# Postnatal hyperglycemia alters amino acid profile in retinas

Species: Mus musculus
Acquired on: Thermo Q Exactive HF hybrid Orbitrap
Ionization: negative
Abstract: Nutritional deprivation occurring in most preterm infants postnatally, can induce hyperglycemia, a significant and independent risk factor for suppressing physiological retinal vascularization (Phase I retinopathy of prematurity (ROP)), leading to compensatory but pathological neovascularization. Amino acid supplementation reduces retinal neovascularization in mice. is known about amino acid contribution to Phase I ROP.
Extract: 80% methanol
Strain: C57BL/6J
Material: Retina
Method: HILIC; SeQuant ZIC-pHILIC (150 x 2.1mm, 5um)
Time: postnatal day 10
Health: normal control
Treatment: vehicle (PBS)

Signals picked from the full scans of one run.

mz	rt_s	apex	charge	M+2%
196.8659	571	2.0e4	-	-
415.1314	571	1.9e4	-	-
222.8583	571	1.7e4	-	-
134.9997	573	9.7e4	-	-
220.0068	573	7.7e4	-	-
138.0218	573	4.8e4	-	-
275.0706	573	2.0e4	-	-
461.1790	573	1.7e4	-	-
308.9948	574	8.8e4	-	-
522.2457	574	5.5e4	1	-
171.0766	574	4.8e4	-	-
279.0526	574	3.7e4	-	-
145.0508	574	2.4e4	-	-
203.8336	574	1.9e4	-	-
293.0488	575	9.9e4	-	-
544.2280	575	5.7e4	1	-
332.1250	575	5.1e4	1	-
271.0668	575	2.8e4	-	-
159.0764	575	1.8e4	-	-
416.1419	575	1.7e4	-	-
267.0730	576	1.0e5	-	-
150.0410	576	1.0e5	-	-
345.0671	576	2.2e4	-	-
205.8317	576	1.9e4	-	-
303.0578	576	1.7e4	-	-
309.0460	578	1.6e5	1	-
105.9347	578	1.5e5	-	-
363.1537	578	5.6e4	1	-
326.0725	578	3.9e4	-	-
94.9964	578	3.2e4	-	-
242.1141	578	2.5e4	-	-
351.1987	578	2.2e4	-	-
326.0619	578	2.0e4	-	-
144.0655	578	2.0e4	-	-
304.0799	578	2.0e4	-	-
132.0654	578	1.8e4	-	-
282.0286	579	6.1e4	-	-
345.1037	579	5.2e4	-	-
502.2771	579	2.9e4	1	-
524.2592	579	2.0e4	-	-
89.0080	582	2.7e4	-	-
73.0283	583	1.6e5	-	-
148.0617	583	5.5e4	-	-
94.9627	583	3.5e4	-	-
218.0485	583	2.8e4	-	-
146.0811	583	2.6e4	-	-
369.0983	583	2.1e4	-	-
160.0968	585	1.2e5	1	-
262.1292	585	1.0e5	1	-
109.0395	585	9.5e4	-	-
96.9762	585	9.1e4	-	-
132.0555	585	5.7e4	-	-
145.0508	585	5.6e4	-	-
383.2033	585	5.2e4	1	-
163.0615	585	4.5e4	-	-
91.0289	585	4.3e4	-	-
175.0238	585	2.8e4	-	-
544.3087	585	2.6e4	-	-
209.0658	585	2.3e4	-	-
83.0126	586	5.3e4	-	-
206.1026	586	3.3e4	-	-
346.0555	586	2.5e4	-	-
152.9947	586	2.4e4	-	-
130.0497	586	2.4e4	-	-
220.1183	588	1.4e5	1	-
158.1175	588	9.0e4	-	-
141.0157	588	8.4e4	-	-
347.0253	588	8.0e4	1	-
185.0058	588	6.7e4	-	-
225.0373	588	5.1e4	-	-
99.0439	588	3.3e4	-	-
350.0726	588	2.5e4	-	-
174.9915	588	2.3e4	-	-
187.0600	588	2.0e4	-	-
323.0617	588	1.9e4	-	-
364.0519	588	1.7e4	-	-
149.0444	589	1.6e5	1	-
211.0005	589	1.3e5	1	-
163.0237	589	1.3e5	1	-
231.0108	589	6.7e4	-	-
103.0025	589	4.2e4	-	-
201.0871	589	3.1e4	-	-
572.0804	589	3.0e4	-	-
144.1018	589	2.4e4	-	-
224.9985	589	2.2e4	-	-
144.0290	589	1.8e4	-	-
437.0698	590	4.0e4	1	-
383.0832	592	2.9e4	-	-
122.0348	592	2.6e4	-	-
341.0722	592	2.6e4	-	-
136.0504	592	2.5e4	-	-
150.0661	592	2.1e4	-	-
157.0510	592	1.9e4	-	-
130.0399	592	1.8e4	-	-
134.0348	592	1.7e4	-	-
125.8988	593	1.1e5	-	-
315.0930	593	5.4e4	-	-
173.0921	593	3.7e4	-	-
325.0409	593	3.6e4	-	-
267.0248	593	3.1e4	-	-
135.0011	593	3.0e4	-	-
344.0398	593	2.1e4	-	-
91.0388	593	2.1e4	-	-
323.0787	593	2.1e4	-	-
212.8340	593	1.8e4	-	-
252.0654	594	7.9e4	-	-
125.8979	594	6.4e4	-	-
145.0607	594	4.4e4	-	-
371.0828	594	3.1e4	-	-
113.0232	594	3.0e4	-	-
136.8619	594	2.9e4	-	-
405.0961	594	2.8e4	-	-
121.0508	594	2.3e4	-	-
308.9948	594	2.2e4	-	-
199.0004	596	6.0e4	-	-
94.9959	596	3.6e4	-	-
131.0351	596	3.5e4	-	-
148.0505	596	2.9e4	-	-
159.0666	596	2.4e4	-	-
171.0665	596	1.8e4	-	-
164.0376	597	6.5e4	-	-
211.0386	597	6.0e4	-	-
127.8961	597	4.4e4	-	-
162.9590	597	3.9e4	-	-
228.9311	597	3.0e4	-	-
166.9564	597	2.8e4	-	-
194.9390	597	2.1e4	-	-
252.0542	597	2.0e4	-	-
125.8991	599	1.1e5	-	-
156.9420	599	4.7e4	-	-
188.9384	599	3.7e4	-	-
159.5414	599	3.3e4	-	-
122.9664	599	3.2e4	-	-
184.9670	599	2.1e4	-	-
170.0514	599	1.9e4	-	-
222.9142	599	1.9e4	-	-
281.0268	600	5.7e4	-	-
342.0738	600	4.4e4	-	-
348.0869	600	3.1e4	-	-
171.8328	600	2.6e4	-	-
153.0158	600	1.8e4	-	-
110.9746	601	2.5e4	-	-
419.0909	601	2.3e4	-	-
255.8218	601	2.2e4	-	-
180.9253	603	2.9e4	-	-
257.8187	603	2.2e4	-	-
180.8117	603	1.8e4	-	-
136.8620	604	8.7e4	-	-
178.8145	604	6.5e4	-	-
226.9331	604	4.9e4	-	-
173.8302	604	3.6e4	-	-
198.8915	604	2.2e4	-	-
140.9181	605	1.1e5	-	-
258.9818	605	7.1e4	-	-
227.0568	605	6.5e4	-	-
96.9855	605	5.6e4	-	-
176.8163	605	4.2e4	-	-
142.9161	607	1.0e5	-	-
254.9328	607	5.2e4	-	-
252.9349	607	4.1e4	-	-
164.8351	607	3.3e4	-	-
198.9534	607	2.3e4	-	-
429.1259	607	2.2e4	-	-
197.8070	608	1.5e5	-	-
212.7850	608	1.5e5	-	-
160.8409	608	8.7e4	-	-
176.8251	608	7.7e4	-	-
260.9798	608	7.1e4	-	-
271.9596	608	5.7e4	-	-
260.7301	608	4.5e4	-	-
258.7325	608	4.0e4	-	-
204.0327	608	3.6e4	-	-
216.0355	608	3.0e4	-	-
262.7277	608	2.9e4	-	-
357.0673	608	2.5e4	-	-
290.9541	608	2.2e4	-	-
283.0294	608	1.9e4	-	-
182.9870	608	1.7e4	-	-
162.8380	610	9.0e4	-	-
118.9505	610	3.7e4	-	-
220.7759	610	3.0e4	-	-
76.9577	610	2.8e4	-	-
140.8714	610	2.5e4	-	-
136.8763	611	7.8e4	-	-
96.9210	611	6.6e4	-	-
138.8744	611	6.4e4	-	-
269.9615	611	5.3e4	-	-
161.0557	611	4.6e4	-	-
329.9222	611	4.3e4	-	-
98.9833	611	4.3e4	-	-
180.9900	611	3.4e4	-	-
188.0666	611	2.7e4	-	-
288.9561	611	2.7e4	-	-
91.0388	611	2.2e4	-	-
182.8240	611	2.1e4	-	-
465.1029	611	1.9e4	-	-
118.9170	611	1.9e4	-	-
154.9272	611	1.9e4	-	-
174.9063	611	1.8e4	-	-
238.9601	612	1.7e5	-	-
